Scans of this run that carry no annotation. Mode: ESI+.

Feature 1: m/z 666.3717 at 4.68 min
20-100%: m/z 666.371 / 621.311
5-20%: m/z 509.185 / 565.248
0-5%: m/z 433.153 / 453.120 / 335.177 / 279.114

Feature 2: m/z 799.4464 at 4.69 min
20-100%: m/z 781.559 / 799.447 / 184.073
0-5%: m/z 185.076

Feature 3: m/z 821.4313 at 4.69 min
20-100%: m/z 762.478 / 821.427 / 638.483
5-20%: m/z 184.072 / 643.284 / 637.484 / 256.076 / 803.615
0-5%: m/z 761.475 / 804.542

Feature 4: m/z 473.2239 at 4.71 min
20-100%: m/z 417.160 / 473.223
5-20%: m/z 361.194 / 147.020 / 361.096 / 417.254 / 305.129 / 165.031
0-5%: m/z 305.034 / 147.116

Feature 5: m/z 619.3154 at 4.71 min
20-100%: m/z 565.253 / 223.052

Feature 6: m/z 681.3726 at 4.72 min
20-100%: m/z 621.312 / 565.250 / 509.187 / 335.179 / 453.125
5-20%: m/z 279.116 / 271.207 / 223.053 / 215.144 / 681.373

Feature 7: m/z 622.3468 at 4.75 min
20-100%: m/z 510.190 / 566.253 / 509.187 / 454.128 / 336.182 / 279.116 / 453.125 / 223.052 / 272.211 / 280.119

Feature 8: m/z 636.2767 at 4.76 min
20-100%: m/z 622.315 / 510.189 / 454.126 / 223.052 / 434.158 / 433.157 / 453.122 / 280.118 / 621.312 / 279.116

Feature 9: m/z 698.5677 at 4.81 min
20-100%: m/z 509.188 / 453.124 / 621.312 / 639.318 / 279.116 / 223.052 / 518.493 / 681.371 / 271.206 / 565.252

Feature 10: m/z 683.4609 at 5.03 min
20-100%: m/z 683.464 / 623.318
5-20%: m/z 643.296 / 567.259 / 624.439 / 622.315 / 59.062 / 623.437 / 511.193 / 566.251

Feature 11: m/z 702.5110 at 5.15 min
20-100%: m/z 514.461 / 702.511 / 638.456 / 184.074
5-20%: m/z 219.175 / 474.474 / 492.484
0-5%: m/z 697.541 / 146.982 / 697.522

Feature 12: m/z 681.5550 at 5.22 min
20-100%: m/z 681.552 / 622.479
5-20%: m/z 498.486 / 621.309
0-5%: m/z 468.473 / 509.186 / 474.468 / 565.248 / 492.478

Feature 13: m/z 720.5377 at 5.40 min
20-100%: m/z 720.536
5-20%: m/z 518.493 / 500.483 / 691.001
0-5%: m/z 691.500 / 184.072 / 680.437 / 280.265 / 519.497 / 621.351

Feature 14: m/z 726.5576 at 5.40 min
20-100%: m/z 726.552 / 667.479
5-20%: m/z 543.488
0-5%: m/z 666.476 / 542.484 / 541.484 / 184.073 / 540.474 / 74.095

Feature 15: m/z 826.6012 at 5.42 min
20-100%: m/z 808.588 / 826.598 / 184.073

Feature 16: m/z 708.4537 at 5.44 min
20-100%: m/z 649.500 / 708.452 / 525.505 / 88.112
5-20%: m/z 621.347 / 524.501 / 501.494 / 648.496 / 495.493 / 519.493

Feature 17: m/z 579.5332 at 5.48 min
20-100%: m/z 579.538 / 301.140
5-20%: m/z 547.474
0-5%: m/z 526.476 / 253.254 / 59.063 / 301.161 / 69.073 / 57.074 / 544.500

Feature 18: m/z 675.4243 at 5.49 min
20-100%: m/z 184.072 / 675.423

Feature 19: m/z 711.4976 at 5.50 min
20-100%: m/z 652.470 / 528.477
0-5%: m/z 184.073 / 146.981

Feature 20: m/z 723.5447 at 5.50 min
20-100%: m/z 723.546 / 664.472 / 540.478
0-5%: m/z 146.981

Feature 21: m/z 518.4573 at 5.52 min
20-100%: m/z 518.456 / 88.111
5-20%: m/z 459.247 / 431.355 / 262.252 / 500.482 / 264.266 / 281.048 / 280.261
0-5%: m/z 486.371

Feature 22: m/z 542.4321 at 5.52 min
20-100%: m/z 542.432 / 507.337 / 225.006 / 114.065
5-20%: m/z 235.028 / 253.036 / 243.018 / 271.049 / 525.349 / 525.459

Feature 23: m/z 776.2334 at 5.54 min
20-100%: m/z 776.235 / 371.101 / 355.069 / 184.072 / 717.448 / 445.119 / 429.090 / 593.455
5-20%: m/z 281.050 / 741.198

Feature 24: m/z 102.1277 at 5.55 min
20-100%: m/z 102.129 / 60.047 / 60.083
5-20%: m/z 58.067
0-5%: m/z 74.097

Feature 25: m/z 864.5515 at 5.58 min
20-100%: m/z 864.557
5-20%: m/z 805.481 / 846.645 / 184.073 / 804.553
0-5%: m/z 681.508 / 805.525 / 681.487 / 806.574 / 198.086

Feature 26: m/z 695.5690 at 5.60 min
20-100%: m/z 695.570 / 636.496
5-20%: m/z 512.501
0-5%: m/z 580.542 / 482.490 / 488.481 / 506.494

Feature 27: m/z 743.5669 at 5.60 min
20-100%: m/z 743.569 / 684.496
5-20%: m/z 560.503 / 184.073
0-5%: m/z 559.489 / 711.544 / 619.469 / 185.074 / 683.496 / 146.979

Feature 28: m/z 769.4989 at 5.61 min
20-100%: m/z 769.503 / 711.544 / 652.471 / 586.518 / 184.073
5-20%: m/z 528.477 / 710.518 / 712.542 / 628.540
0-5%: m/z 185.075

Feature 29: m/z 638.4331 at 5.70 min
20-100%: m/z 621.312 / 638.433
5-20%: m/z 88.112 / 509.184 / 565.247 / 453.120 / 335.177
0-5%: m/z 279.116 / 397.057 / 271.207

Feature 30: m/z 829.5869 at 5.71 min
20-100%: m/z 829.590 / 811.604
5-20%: m/z 184.072
0-5%: m/z 219.174 / 185.075 / 770.483

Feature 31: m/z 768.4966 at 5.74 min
20-100%: m/z 768.495 / 709.421
5-20%: m/z 184.072
0-5%: m/z 569.450 / 162.955 / 627.527 / 547.473 / 752.522 / 693.444 / 585.424

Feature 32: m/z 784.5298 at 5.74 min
20-100%: m/z 219.173 / 184.072
5-20%: m/z 766.572 / 625.518 / 601.479 / 766.542 / 725.467 / 593.451
0-5%: m/z 341.304 / 725.494

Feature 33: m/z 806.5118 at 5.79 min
20-100%: m/z 806.515
5-20%: m/z 184.073
0-5%: m/z 588.343 / 370.174 / 747.490 / 185.077 / 623.499 / 803.955 / 788.524

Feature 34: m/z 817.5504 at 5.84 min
20-100%: m/z 817.551 / 219.174
5-20%: m/z 184.073 / 744.464 / 179.106 / 688.398
0-5%: m/z 470.229 / 632.330 / 730.534 / 759.571

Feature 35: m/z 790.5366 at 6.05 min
20-100%: m/z 790.541
5-20%: m/z 607.471 / 731.464
0-5%: m/z 184.073 / 369.352 / 404.390 / 585.486 / 146.981 / 649.520 / 772.528

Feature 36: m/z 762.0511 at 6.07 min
20-100%: m/z 762.049
5-20%: m/z 502.332 / 542.490 / 621.486 / 184.073 / 599.507 / 703.473
0-5%: m/z 666.484 / 719.468 / 573.488

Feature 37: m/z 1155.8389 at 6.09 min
20-100%: m/z 1155.831 / 804.551 / 725.559 / 751.575
5-20%: m/z 726.560 / 805.556 / 778.540 / 752.578
0-5%: m/z 666.485 / 745.483

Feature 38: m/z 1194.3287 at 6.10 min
20-100%: m/z 1194.335 / 804.556
5-20%: m/z 802.541 / 805.556 / 828.555 / 778.538 / 829.560 / 751.571
0-5%: m/z 745.472 / 779.540

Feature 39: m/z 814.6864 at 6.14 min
20-100%: m/z 814.682
5-20%: m/z 184.073 / 756.556 / 796.618 / 86.097 / 629.547
0-5%: m/z 743.609 / 198.088 / 673.520 / 755.506

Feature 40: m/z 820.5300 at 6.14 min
20-100%: m/z 820.527
5-20%: m/z 761.453 / 184.072
0-5%: m/z 637.458 / 198.088 / 162.954

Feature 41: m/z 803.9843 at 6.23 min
20-100%: m/z 745.479 / 621.486 / 184.073
5-20%: m/z 599.504 / 146.981
0-5%: m/z 801.962 / 86.097 / 783.576 / 185.077 / 579.533

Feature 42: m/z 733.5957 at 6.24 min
20-100%: m/z 184.073 / 185.076
0-5%: m/z 124.999 / 731.197

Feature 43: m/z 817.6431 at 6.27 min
20-100%: m/z 817.643 / 184.073 / 807.576
5-20%: m/z 185.076 / 806.577 / 759.572 / 746.570 / 86.097 / 125.000
0-5%: m/z 804.557

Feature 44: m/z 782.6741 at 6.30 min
20-100%: m/z 184.073
5-20%: m/z 780.057 / 184.956 / 125.000 / 496.341
0-5%: m/z 86.097 / 185.160

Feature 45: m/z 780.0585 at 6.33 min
20-100%: m/z 721.478 / 597.487 / 184.072
5-20%: m/z 575.505 / 146.981 / 758.570
0-5%: m/z 759.574 / 124.999

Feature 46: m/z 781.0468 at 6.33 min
20-100%: m/z 722.483 / 184.072 / 598.489 / 597.487 / 721.481
5-20%: m/z 576.506 / 146.981 / 575.503
0-5%: m/z 758.568 / 465.240

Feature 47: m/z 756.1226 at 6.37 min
20-100%: m/z 184.072
5-20%: m/z 185.076

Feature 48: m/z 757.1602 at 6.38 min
20-100%: m/z 184.073
5-20%: m/z 185.076
0-5%: m/z 496.336 / 502.329 / 124.998

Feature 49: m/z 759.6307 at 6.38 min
20-100%: m/z 184.073 / 185.075
5-20%: m/z 757.134 / 125.000 / 184.957
0-5%: m/z 86.098 / 497.344

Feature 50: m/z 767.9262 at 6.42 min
20-100%: m/z 579.535 / 184.073 / 759.574
5-20%: m/z 758.571 / 626.524 / 627.527 / 760.579 / 185.076 / 751.548
0-5%: m/z 625.520

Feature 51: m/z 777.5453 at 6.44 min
20-100%: m/z 777.545
5-20%: m/z 502.330 / 478.330 / 649.424
0-5%: m/z 575.504 / 649.925 / 737.445 / 503.334 / 664.271 / 479.332

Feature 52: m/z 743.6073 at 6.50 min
20-100%: m/z 602.523 / 743.604 / 184.073
5-20%: m/z 601.521

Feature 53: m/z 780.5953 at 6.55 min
20-100%: m/z 721.483 / 597.488 / 184.074
5-20%: m/z 575.506 / 146.982

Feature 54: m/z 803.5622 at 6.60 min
20-100%: m/z 803.559
5-20%: m/z 528.345 / 478.329 / 502.330
0-5%: m/z 601.517 / 504.345 / 675.437 / 184.072 / 675.945 / 650.434

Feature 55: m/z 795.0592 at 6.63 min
20-100%: m/z 184.073 / 784.585 / 795.055 / 736.498
5-20%: m/z 185.077 / 612.506 / 747.495 / 186.078 / 623.504 / 528.344

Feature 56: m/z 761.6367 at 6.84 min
20-100%: m/z 184.073 / 185.075
5-20%: m/z 759.140 / 125.000
0-5%: m/z 184.957 / 86.097 / 497.344

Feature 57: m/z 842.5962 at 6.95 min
20-100%: m/z 842.602
5-20%: m/z 783.534 / 184.073 / 659.542
0-5%: m/z 835.604 / 185.076 / 526.324 / 637.557 / 782.501 / 603.535

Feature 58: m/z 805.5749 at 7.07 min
20-100%: m/z 805.576
5-20%: m/z 502.329 / 506.362 / 663.439 / 603.534
0-5%: m/z 663.941 / 503.334 / 184.073 / 746.538 / 604.541

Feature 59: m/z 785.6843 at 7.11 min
20-100%: m/z 184.073
0-5%: m/z 185.076 / 784.069

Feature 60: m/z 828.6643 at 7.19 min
20-100%: m/z 828.665 / 184.072
0-5%: m/z 769.484 / 185.076 / 645.484 / 810.641 / 826.031

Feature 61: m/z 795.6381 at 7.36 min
20-100%: m/z 184.073
5-20%: m/z 185.076
0-5%: m/z 654.554 / 736.535 / 527.332 / 526.329 / 125.000

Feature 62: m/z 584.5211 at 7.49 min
20-100%: m/z 549.488
5-20%: m/z 584.525 / 313.273 / 339.289 / 285.242 / 311.258
0-5%: m/z 567.499

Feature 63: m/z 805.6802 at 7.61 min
20-100%: m/z 805.679 / 184.073
5-20%: m/z 746.604
0-5%: m/z 746.482 / 622.491 / 622.611 / 621.485 / 776.097 / 598.591 / 795.632

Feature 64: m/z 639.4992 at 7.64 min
20-100%: m/z 639.496
5-20%: m/z 604.528 / 283.264 / 311.293
0-5%: m/z 312.298 / 284.264 / 341.296 / 339.283 / 340.286 / 622.308

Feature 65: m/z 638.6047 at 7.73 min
20-100%: m/z 603.529 / 638.611
5-20%: m/z 621.536 / 340.293 / 339.285 / 338.277 / 311.294 / 283.263 / 341.294
0-5%: m/z 337.274

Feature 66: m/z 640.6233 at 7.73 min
20-100%: m/z 640.622 / 622.618 / 605.529
5-20%: m/z 604.605 / 283.265 / 311.293
0-5%: m/z 340.291 / 312.296 / 307.303 / 300.283

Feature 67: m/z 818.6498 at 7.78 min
20-100%: m/z 759.531 / 184.072 / 759.621
5-20%: m/z 635.538 / 789.114 / 760.586 / 613.554 / 813.682 / 816.011 / 185.076

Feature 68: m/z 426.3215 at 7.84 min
20-100%: m/z 426.319
5-20%: m/z 264.268 / 162.946 / 417.313 / 417.817
0-5%: m/z 222.020 / 240.030 / 180.956 / 184.070 / 374.379

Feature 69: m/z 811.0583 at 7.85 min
20-100%: m/z 184.072 / 752.583 / 751.581 / 627.589 / 626.585 / 628.588 / 750.576
5-20%: m/z 793.668 / 752.525 / 792.674

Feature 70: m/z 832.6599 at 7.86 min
20-100%: m/z 832.662
0-5%: m/z 803.625 / 612.609 / 184.072 / 630.616 / 649.513 / 803.121 / 773.509 / 631.622 / 517.855

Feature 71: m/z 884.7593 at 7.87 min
20-100%: m/z 884.758
5-20%: m/z 86.097
0-5%: m/z 198.089 / 813.658 / 528.314 / 881.907 / 184.076 / 835.675 / 824.546 / 506.365

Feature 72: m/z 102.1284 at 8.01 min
20-100%: m/z 102.129 / 60.047 / 60.084
5-20%: m/z 58.068 / 74.098
0-5%: m/z 57.074 / 72.083

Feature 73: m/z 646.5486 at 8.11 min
20-100%: m/z 646.540 / 628.603 / 262.252
5-20%: m/z 264.268 / 610.590
0-5%: m/z 280.263 / 642.580 / 250.251 / 282.278 / 598.590

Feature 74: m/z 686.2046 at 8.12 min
20-100%: m/z 686.203 / 431.089
5-20%: m/z 341.018 / 343.015 / 429.091 / 430.087 / 342.020
0-5%: m/z 356.070 / 391.281 / 221.086

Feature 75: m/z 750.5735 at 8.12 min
20-100%: m/z 750.570
5-20%: m/z 626.584 / 603.530 / 88.112 / 451.339 / 748.141 / 184.073
0-5%: m/z 477.364 / 609.521 / 361.280

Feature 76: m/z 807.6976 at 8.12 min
20-100%: m/z 807.693 / 748.618
5-20%: m/z 184.073 / 748.566 / 624.626
0-5%: m/z 624.567 / 748.500 / 624.506 / 625.515 / 749.510

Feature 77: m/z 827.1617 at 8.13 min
20-100%: m/z 184.073 / 827.161
0-5%: m/z 809.693 / 797.627

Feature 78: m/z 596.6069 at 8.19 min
20-100%: m/z 596.600 / 578.588
5-20%: m/z 369.359 / 284.295 / 256.261 / 312.326
0-5%: m/z 340.359 / 268.299 / 238.252 / 561.526

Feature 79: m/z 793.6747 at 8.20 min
20-100%: m/z 793.679 / 734.606
5-20%: m/z 610.612 / 184.072
0-5%: m/z 511.341 / 734.520 / 597.484 / 580.598 / 610.560 / 604.538

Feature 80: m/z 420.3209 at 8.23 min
20-100%: m/z 420.321 / 162.946
5-20%: m/z 411.314 / 325.041 / 264.266 / 411.821 / 149.023 / 222.022 / 240.029
0-5%: m/z 392.319

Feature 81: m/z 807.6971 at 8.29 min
20-100%: m/z 807.693
5-20%: m/z 748.620 / 748.568 / 624.626
0-5%: m/z 624.570 / 184.073 / 748.498 / 624.505 / 594.614 / 602.524

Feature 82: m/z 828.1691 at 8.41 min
20-100%: m/z 828.170 / 184.072
5-20%: m/z 185.075 / 798.636
0-5%: m/z 769.478 / 645.483 / 810.684 / 632.635 / 817.710 / 811.643

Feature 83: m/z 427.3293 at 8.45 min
20-100%: m/z 427.327 / 418.322
5-20%: m/z 162.946 / 418.825 / 264.268 / 185.116
0-5%: m/z 222.018 / 262.979 / 295.209 / 118.920

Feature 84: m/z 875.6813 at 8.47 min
20-100%: m/z 875.682 / 654.619 / 778.611
5-20%: m/z 837.686 / 816.596 / 845.666 / 846.172
0-5%: m/z 838.687 / 184.071 / 692.597

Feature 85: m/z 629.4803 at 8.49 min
20-100%: m/z 629.479
5-20%: m/z 293.211
0-5%: m/z 264.270 / 275.199 / 236.233 / 282.278 / 291.196 / 611.456 / 611.617 / 236.242

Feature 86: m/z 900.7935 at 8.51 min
20-100%: m/z 900.791 / 841.607
5-20%: m/z 717.615 / 86.097 / 627.464
0-5%: m/z 695.635 / 829.720 / 184.072 / 573.484 / 865.694

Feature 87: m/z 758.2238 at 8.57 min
20-100%: m/z 758.223 / 184.072
5-20%: m/z 281.051 / 503.108 / 429.088 / 341.018 / 355.070 / 415.036
0-5%: m/z 221.084 / 299.061

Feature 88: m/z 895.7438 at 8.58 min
20-100%: m/z 895.740 / 837.685
5-20%: m/z 778.610 / 613.482 / 877.732 / 615.498 / 601.521
0-5%: m/z 654.616 / 781.637 / 277.215

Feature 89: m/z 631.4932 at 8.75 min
20-100%: m/z 631.493
5-20%: m/z 293.211
0-5%: m/z 262.253 / 339.288 / 263.255 / 275.199 / 613.619 / 613.592 / 629.466 / 349.243

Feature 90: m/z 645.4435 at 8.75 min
20-100%: m/z 645.443
0-5%: m/z 262.251 / 589.384 / 263.257 / 627.622 / 345.159 / 439.278 / 264.269 / 369.352 / 265.269

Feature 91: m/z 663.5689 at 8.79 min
20-100%: m/z 663.563 / 645.637 / 495.266 / 551.333
5-20%: m/z 607.390 / 369.350 / 645.565 / 439.205
0-5%: m/z 263.256 / 549.466

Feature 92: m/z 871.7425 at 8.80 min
20-100%: m/z 871.733
5-20%: m/z 615.499 / 577.520 / 589.485 / 853.726
0-5%: m/z 184.073 / 277.217 / 757.636 / 747.615 / 854.698

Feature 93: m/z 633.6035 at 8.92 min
20-100%: m/z 264.269 / 265.273 / 615.628
5-20%: m/z 282.279 / 283.283 / 252.268 / 603.628 / 253.272
0-5%: m/z 369.393 / 368.389

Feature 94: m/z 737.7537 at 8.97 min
20-100%: m/z 737.752 / 88.113
5-20%: m/z 632.634 / 702.582 / 650.650
0-5%: m/z 492.414 / 614.629 / 720.512 / 442.384 / 264.271

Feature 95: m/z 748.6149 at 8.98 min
20-100%: m/z 748.614
5-20%: m/z 432.354 / 184.072
0-5%: m/z 607.576 / 450.365 / 731.585 / 730.605 / 492.369 / 746.244 / 731.637

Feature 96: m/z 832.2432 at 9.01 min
20-100%: m/z 832.244 / 355.070
5-20%: m/z 281.050
0-5%: m/z 503.108 / 341.017 / 221.084 / 429.088 / 415.037 / 773.510 / 299.062

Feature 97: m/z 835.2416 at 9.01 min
20-100%: m/z 835.242
5-20%: m/z 776.594 / 652.604 / 355.069 / 356.071 / 357.067
0-5%: m/z 358.065 / 261.223 / 282.051 / 184.073

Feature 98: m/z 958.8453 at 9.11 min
20-100%: m/z 923.768 / 88.113 / 641.517 / 603.535 / 905.760 / 936.739 / 667.532 / 577.519 / 605.547 / 639.492

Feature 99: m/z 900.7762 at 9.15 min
20-100%: m/z 879.748 / 841.610 / 865.727 / 616.504 / 603.539 / 882.761 / 717.618 / 597.490 / 563.507 / 615.494

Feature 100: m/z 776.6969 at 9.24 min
20-100%: m/z 88.112 / 184.072 / 577.516 / 574.469 / 640.617
5-20%: m/z 716.584 / 186.079 / 635.544 / 640.647 / 758.562

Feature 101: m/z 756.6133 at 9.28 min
20-100%: m/z 756.609 / 696.586
5-20%: m/z 337.242 / 355.252
0-5%: m/z 184.073 / 397.293 / 416.308 / 714.600 / 636.529 / 373.262

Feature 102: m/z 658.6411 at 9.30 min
20-100%: m/z 658.647 / 640.629
5-20%: m/z 360.352

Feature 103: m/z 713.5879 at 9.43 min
20-100%: m/z 713.587 / 496.445
5-20%: m/z 440.381 / 468.413 / 495.441 / 467.409 / 439.378 / 345.240 / 524.476
0-5%: m/z 523.473

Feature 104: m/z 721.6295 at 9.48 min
20-100%: m/z 721.626
5-20%: m/z 521.457 / 59.063 / 451.222 / 580.539
0-5%: m/z 685.555 / 317.210 / 493.426 / 439.379 / 549.491

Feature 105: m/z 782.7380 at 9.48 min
20-100%: m/z 184.072 / 782.734
5-20%: m/z 723.493 / 551.505 / 599.502 / 88.113 / 264.269 / 577.522 / 523.473 / 502.499

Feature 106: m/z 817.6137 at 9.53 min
20-100%: m/z 817.615
5-20%: m/z 184.072
0-5%: m/z 185.076 / 521.446 / 519.440 / 781.783 / 495.427 / 517.430 / 520.435 / 518.421

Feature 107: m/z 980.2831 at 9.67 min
20-100%: m/z 980.278
5-20%: m/z 429.090 / 355.069 / 503.109 / 921.743 / 921.700 / 281.053
0-5%: m/z 341.021 / 822.667 / 415.038

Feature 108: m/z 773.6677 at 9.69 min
20-100%: m/z 773.665
5-20%: m/z 495.441 / 755.656 / 517.427 / 184.072 / 261.220
0-5%: m/z 573.486 / 317.250 / 545.455 / 243.209

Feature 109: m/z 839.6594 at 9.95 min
20-100%: m/z 839.654
0-5%: m/z 597.488 / 561.488 / 184.073 / 535.470 / 821.702 / 583.471 / 781.553 / 599.498 / 563.503

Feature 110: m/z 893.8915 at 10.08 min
20-100%: m/z 879.748 / 597.488 / 599.502 / 549.490
5-20%: m/z 877.721 / 601.523 / 861.737 / 575.497 / 623.500 / 523.456

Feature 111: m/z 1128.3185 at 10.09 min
20-100%: m/z 1128.320
5-20%: m/z 429.089 / 355.071
0-5%: m/z 503.110 / 281.051 / 221.083 / 1111.294 / 341.018 / 415.039 / 295.104

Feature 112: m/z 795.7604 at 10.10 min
20-100%: m/z 522.461 / 496.445 / 578.523 / 550.492 / 521.457 / 495.441 / 524.476 / 549.489 / 577.520
5-20%: m/z 523.473

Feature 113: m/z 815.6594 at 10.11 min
20-100%: m/z 184.073
5-20%: m/z 799.684 / 797.698 / 537.485 / 264.268
0-5%: m/z 573.491 / 559.474 / 185.074 / 559.565 / 261.221

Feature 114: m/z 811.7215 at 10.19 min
20-100%: m/z 811.720
5-20%: m/z 184.073
0-5%: m/z 537.480 / 499.452 / 552.494 / 551.498 / 261.222 / 511.464 / 565.513 / 538.483

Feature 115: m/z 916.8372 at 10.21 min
20-100%: m/z 916.846
5-20%: m/z 905.754 / 605.550 / 612.608 / 88.112 / 264.268 / 603.536
0-5%: m/z 899.771 / 601.519 / 262.252

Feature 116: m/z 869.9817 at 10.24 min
20-100%: m/z 855.747 / 599.506 / 577.523 / 575.503
5-20%: m/z 525.468 / 853.735 / 573.489 / 543.476 / 837.732 / 597.487

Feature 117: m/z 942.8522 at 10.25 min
20-100%: m/z 942.855 / 927.744
5-20%: m/z 88.112
0-5%: m/z 631.568 / 599.507 / 924.867 / 601.518 / 671.504 / 645.492 / 577.520

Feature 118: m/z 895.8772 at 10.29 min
20-100%: m/z 892.746 / 551.503 / 88.113 / 262.253 / 579.525 / 599.507 / 615.618 / 575.502 / 879.752
5-20%: m/z 612.606

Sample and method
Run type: pooled QC
Dataset: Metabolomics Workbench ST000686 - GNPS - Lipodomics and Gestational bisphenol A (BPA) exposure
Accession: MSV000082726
